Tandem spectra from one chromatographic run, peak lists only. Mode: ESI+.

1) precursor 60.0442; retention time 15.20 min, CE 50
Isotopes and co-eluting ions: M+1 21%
42.0338=25 | 43.0178=380 | 60.0443=1000

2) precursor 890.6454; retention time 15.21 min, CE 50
110.0714=1000 | 120.0807=399 | 641.1103=387 | 693.3231=378

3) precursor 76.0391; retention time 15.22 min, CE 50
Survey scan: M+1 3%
43.8815=409 | 49.0054=416 | 76.0395=1000

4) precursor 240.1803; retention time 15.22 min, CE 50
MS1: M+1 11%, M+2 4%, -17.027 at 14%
69.6883=910 | 93.3553=893 | 152.5161=1000

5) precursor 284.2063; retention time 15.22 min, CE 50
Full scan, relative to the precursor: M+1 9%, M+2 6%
61.9114=1000 | 74.3162=782 | 74.9962=815 | 83.6853=910 | 87.6996=941 | 97.1793=933 | 149.7908=832 | 151.4641=1000

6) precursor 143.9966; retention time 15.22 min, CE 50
55.4742=395 | 57.7639=493 | 58.0481=449 | 58.2009=440 | 64.2269=383 | 72.0810=1000 | 75.4847=521 | 76.8696=404 | 86.2662=410 | 105.7732=449

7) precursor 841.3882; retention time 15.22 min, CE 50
491.0718=1000 | 609.2972=881

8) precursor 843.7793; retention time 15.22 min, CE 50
110.0717=1000 | 174.6759=490 | 448.3801=506 | 492.6778=501

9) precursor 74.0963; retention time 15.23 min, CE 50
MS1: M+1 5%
46.0651=97 | 74.0964=1000

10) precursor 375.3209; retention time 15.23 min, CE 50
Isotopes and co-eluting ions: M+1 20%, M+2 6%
54.2515=921 | 57.1829=1000 | 62.8470=999 | 81.9054=872 | 124.6540=959 | 195.5570=864 | 337.8715=998

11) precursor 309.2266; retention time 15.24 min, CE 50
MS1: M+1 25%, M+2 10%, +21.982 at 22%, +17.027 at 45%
91.1780=856 | 124.4334=824 | 227.1458=1000 | 242.8284=886 | 260.6301=881 | 272.4351=947 | 288.7016=929

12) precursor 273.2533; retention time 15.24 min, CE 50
53.3328=1000 | 125.1378=951 | 152.2141=892 | 180.0816=946

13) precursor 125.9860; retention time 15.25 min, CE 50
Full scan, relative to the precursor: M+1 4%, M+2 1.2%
70.9109=509 | 72.0980=500 | 84.9597=1000 | 108.0445=635

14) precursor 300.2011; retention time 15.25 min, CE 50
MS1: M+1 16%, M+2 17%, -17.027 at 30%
51.6969=957 | 56.6045=779 | 62.1144=768 | 71.5945=874 | 91.6826=810 | 155.0261=1000 | 156.6989=924 | 168.8461=837

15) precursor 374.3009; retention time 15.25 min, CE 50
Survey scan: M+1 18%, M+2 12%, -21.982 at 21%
56.9017=916 | 63.8339=1000

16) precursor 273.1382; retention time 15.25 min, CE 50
54.7037=965 | 58.5189=928 | 83.7814=1000 | 94.1246=892 | 144.8529=980 | 153.6257=947 | 203.4345=957

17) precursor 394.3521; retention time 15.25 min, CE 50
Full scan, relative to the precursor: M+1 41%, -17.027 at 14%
92.3469=908 | 129.8368=811 | 155.7833=843 | 175.8544=916 | 182.8355=1000 | 196.3725=889 | 305.6198=843

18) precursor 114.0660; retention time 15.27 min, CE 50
44.0493=1000 | 72.0810=350 | 114.0657=917

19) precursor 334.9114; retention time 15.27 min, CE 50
61.8858=882 | 75.8539=736 | 174.9784=1000 | 203.1573=864

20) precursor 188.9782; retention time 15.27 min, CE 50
54.0608=923 | 62.5514=925 | 70.6107=1000 | 84.8430=967 | 86.1144=879 | 136.3201=925

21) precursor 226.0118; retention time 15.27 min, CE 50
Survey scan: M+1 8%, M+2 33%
51.2729=966 | 53.3209=977 | 78.8995=1000 | 133.0413=949

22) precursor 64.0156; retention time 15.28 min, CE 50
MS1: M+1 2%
42.2932=783 | 48.8231=1000 | 56.2381=767

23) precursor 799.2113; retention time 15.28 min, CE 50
84.0806=720 | 86.0965=689 | 108.1015=407 | 110.0712=1000 | 129.1016=664

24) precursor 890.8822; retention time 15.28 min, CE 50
103.4999=294 | 110.0715=1000 | 120.0804=387 | 137.7691=262 | 145.8307=327 | 164.3897=304

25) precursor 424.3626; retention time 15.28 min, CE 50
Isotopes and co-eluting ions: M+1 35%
73.3207=937 | 88.7571=876 | 95.8874=932 | 147.5266=921 | 217.6611=1000 | 229.1463=904

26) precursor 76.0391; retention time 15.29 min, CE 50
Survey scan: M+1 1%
76.0394=1000

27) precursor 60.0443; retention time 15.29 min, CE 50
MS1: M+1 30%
42.0338=14 | 43.0178=347 | 60.0443=1000

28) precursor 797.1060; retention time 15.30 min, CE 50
84.0808=981 | 86.0971=417 | 110.0712=1000 | 129.1030=513 | 209.1033=438 | 298.1019=423

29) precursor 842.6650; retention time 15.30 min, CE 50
97.0555=714 | 111.4957=802 | 122.7172=745 | 166.8975=763 | 167.6713=766 | 265.4476=787 | 447.1767=1000

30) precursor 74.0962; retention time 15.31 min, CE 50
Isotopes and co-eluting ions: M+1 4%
46.0650=111 | 74.0964=1000

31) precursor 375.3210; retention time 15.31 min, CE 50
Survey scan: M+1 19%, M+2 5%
66.2105=844 | 91.9477=951 | 139.5139=947 | 161.0987=919 | 283.4650=1000 | 357.7037=999

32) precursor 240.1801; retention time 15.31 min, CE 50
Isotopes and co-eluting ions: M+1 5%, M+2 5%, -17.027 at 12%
67.7043=980 | 96.9229=894 | 98.2730=1000 | 119.1892=912 | 183.5340=911 | 214.1121=918 | 222.5481=877

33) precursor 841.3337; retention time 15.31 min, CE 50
422.7634=620 | 425.8596=566 | 539.2815=569 | 601.6708=614 | 638.2896=513 | 639.1733=763 | 681.3737=572 | 708.3264=580 | 838.8337=1000

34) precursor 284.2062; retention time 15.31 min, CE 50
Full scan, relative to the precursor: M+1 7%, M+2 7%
55.3670=1000 | 163.2501=832 | 181.7491=908 | 188.6048=851 | 225.1643=898 | 266.2124=872

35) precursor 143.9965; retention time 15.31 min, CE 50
53.2832=553 | 57.0512=590 | 72.0810=1000 | 79.9945=511 | 108.2332=597 | 111.3584=501

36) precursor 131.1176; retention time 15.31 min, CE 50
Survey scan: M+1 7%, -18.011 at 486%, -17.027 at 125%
74.1074=202 | 131.1176=1000

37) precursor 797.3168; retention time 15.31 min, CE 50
84.0815=426 | 110.0716=1000 | 120.0811=502 | 134.0989=421 | 179.9606=400 | 221.1810=436 | 221.2510=409 | 384.8870=528

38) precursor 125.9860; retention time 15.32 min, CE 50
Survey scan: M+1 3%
65.6078=381 | 84.9598=1000 | 117.6744=319

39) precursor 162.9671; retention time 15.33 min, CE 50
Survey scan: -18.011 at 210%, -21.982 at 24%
61.5161=985 | 62.3939=1000 | 72.0562=867 | 139.6982=922

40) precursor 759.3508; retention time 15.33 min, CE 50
84.0806=1000 | 94.5567=885

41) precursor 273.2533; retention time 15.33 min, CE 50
53.9585=756 | 70.9954=625 | 114.0659=712 | 167.0727=1000 | 180.0810=833

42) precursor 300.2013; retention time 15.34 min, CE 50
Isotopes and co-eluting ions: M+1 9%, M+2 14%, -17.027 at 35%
118.0136=1000 | 118.8337=760 | 137.0134=903 | 145.8737=855

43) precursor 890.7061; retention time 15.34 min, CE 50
803.8902=1000

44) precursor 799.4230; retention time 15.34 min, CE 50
84.0805=796 | 110.0712=1000 | 129.1449=772 | 237.2069=826 | 336.8425=801 | 632.0129=827

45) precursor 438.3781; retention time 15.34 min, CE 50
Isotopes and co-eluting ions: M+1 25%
82.9774=825 | 188.8605=1000 | 261.8538=979 | 346.0399=965

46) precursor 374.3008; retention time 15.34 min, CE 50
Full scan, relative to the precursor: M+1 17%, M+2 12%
55.4288=916 | 63.4660=824 | 98.5445=1000 | 105.6485=916 | 125.2298=895 | 147.4383=775 | 257.1591=734 | 334.4658=854

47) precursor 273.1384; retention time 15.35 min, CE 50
60.1728=971 | 60.5144=894 | 94.8264=881 | 167.0727=1000 | 202.3847=871 | 236.3227=836

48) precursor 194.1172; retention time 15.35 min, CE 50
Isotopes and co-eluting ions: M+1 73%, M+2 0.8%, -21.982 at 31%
58.0650=385 | 100.8698=80 | 107.0494=265 | 135.0439=1000 | 194.1175=836

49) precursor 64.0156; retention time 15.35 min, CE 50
42.2155=985 | 44.2771=945 | 45.7557=888 | 46.3054=906 | 49.8893=876 | 49.9871=928 | 53.2667=876 | 56.4963=896 | 58.3043=1000 | 60.9470=867

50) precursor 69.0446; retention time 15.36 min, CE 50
40.3771=99 | 47.9053=84 | 48.2008=117 | 69.0446=1000

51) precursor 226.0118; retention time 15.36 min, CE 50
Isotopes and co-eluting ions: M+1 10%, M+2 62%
68.7609=859 | 74.5832=789 | 77.7917=813 | 116.9224=799 | 184.1091=1000

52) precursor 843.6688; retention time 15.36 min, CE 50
95.1332=536 | 105.0568=605 | 110.0715=1000 | 428.0199=514

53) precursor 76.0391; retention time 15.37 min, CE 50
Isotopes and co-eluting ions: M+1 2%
61.2227=334 | 61.8754=327 | 66.2687=363 | 71.4173=340 | 76.0396=1000

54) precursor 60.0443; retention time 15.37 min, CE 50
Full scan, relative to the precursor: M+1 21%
42.0338=18 | 43.0178=388 | 60.0443=1000

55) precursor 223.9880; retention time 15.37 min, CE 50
77.1407=968 | 81.5814=1000

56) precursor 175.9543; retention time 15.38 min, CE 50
42.3725=884 | 64.6695=1000

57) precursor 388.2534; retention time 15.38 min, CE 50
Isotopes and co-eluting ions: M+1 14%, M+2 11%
89.0223=919 | 146.6100=821 | 182.9021=852 | 243.2891=886 | 282.5313=1000

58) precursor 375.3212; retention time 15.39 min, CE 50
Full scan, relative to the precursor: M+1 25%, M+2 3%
53.9885=867 | 57.2042=1000 | 85.3125=911 | 320.9746=928

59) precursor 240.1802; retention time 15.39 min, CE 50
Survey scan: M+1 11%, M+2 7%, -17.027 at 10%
54.8148=1000 | 66.7106=816 | 81.3012=854 | 111.2930=839 | 170.4552=804 | 221.8045=729

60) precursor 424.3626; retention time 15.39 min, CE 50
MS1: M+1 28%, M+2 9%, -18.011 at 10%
187.7905=784 | 293.2644=746 | 329.3956=1000 | 340.6820=796 | 399.0988=920

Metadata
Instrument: Thermo Orbitrap Exploris 240
Run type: blank
Project: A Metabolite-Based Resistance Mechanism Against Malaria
